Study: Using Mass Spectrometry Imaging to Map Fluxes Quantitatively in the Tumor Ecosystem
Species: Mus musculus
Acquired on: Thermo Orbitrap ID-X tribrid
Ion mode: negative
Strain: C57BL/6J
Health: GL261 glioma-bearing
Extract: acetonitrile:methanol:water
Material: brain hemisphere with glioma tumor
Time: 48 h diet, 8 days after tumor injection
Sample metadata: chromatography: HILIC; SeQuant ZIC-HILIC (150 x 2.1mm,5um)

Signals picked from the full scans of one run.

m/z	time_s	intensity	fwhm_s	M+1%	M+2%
94.980	36	8.4e4	8	-	-
112.985	40	3.4e4	11	-	-
834.528	42	1.0e7	7	45	12
416.761	42	1.8e6	7	51	-
788.544	42	7.3e5	5	40	-
883.534	42	5.0e5	5	49	-
747.517	42	4.2e5	7	44	9
786.529	42	4.1e5	5	53	-
810.529	42	3.9e5	5	46	-
838.560	42	3.2e5	5	50	-
339.200	42	3.0e5	9	15	-
888.624	42	2.5e5	5	-	-
760.513	42	2.4e5	5	40	-
473.283	42	2.1e5	7	30	-
393.768	42	2.1e5	7	-	-
91.022	42	2.1e5	11	-	-
173.494	42	2.0e5	10	-	-
797.534	42	1.9e5	7	-	-
806.496	42	1.5e5	5	-	-
76.970	42	1.4e5	11	-	-
865.504	42	1.2e5	7	52	-
392.761	42	1.2e5	7	-	-
806.546	42	1.1e5	7	-	-
769.503	42	1.1e5	7	-	-
404.761	42	8.5e4	7	71	-
92.837	42	7.6e4	9	-	-
419.278	42	6.8e4	5	-	-
92.838	42	6.5e4	9	-	-
653.300	42	5.4e4	7	-	-
808.510	42	5.3e4	5	-	-
555.273	42	4.7e4	7	-	-
459.294	42	4.4e4	10	-	-
782.497	42	4.3e4	9	-	-
415.753	42	4.2e4	9	-	-
724.484	42	4.2e4	5	-	-
760.486	42	3.8e4	7	75	-
89.024	42	3.7e4	17	-	-
303.233	43	2.7e7	8	20	2
283.264	43	2.0e7	8	18	2
281.249	43	9.2e6	10	18	7
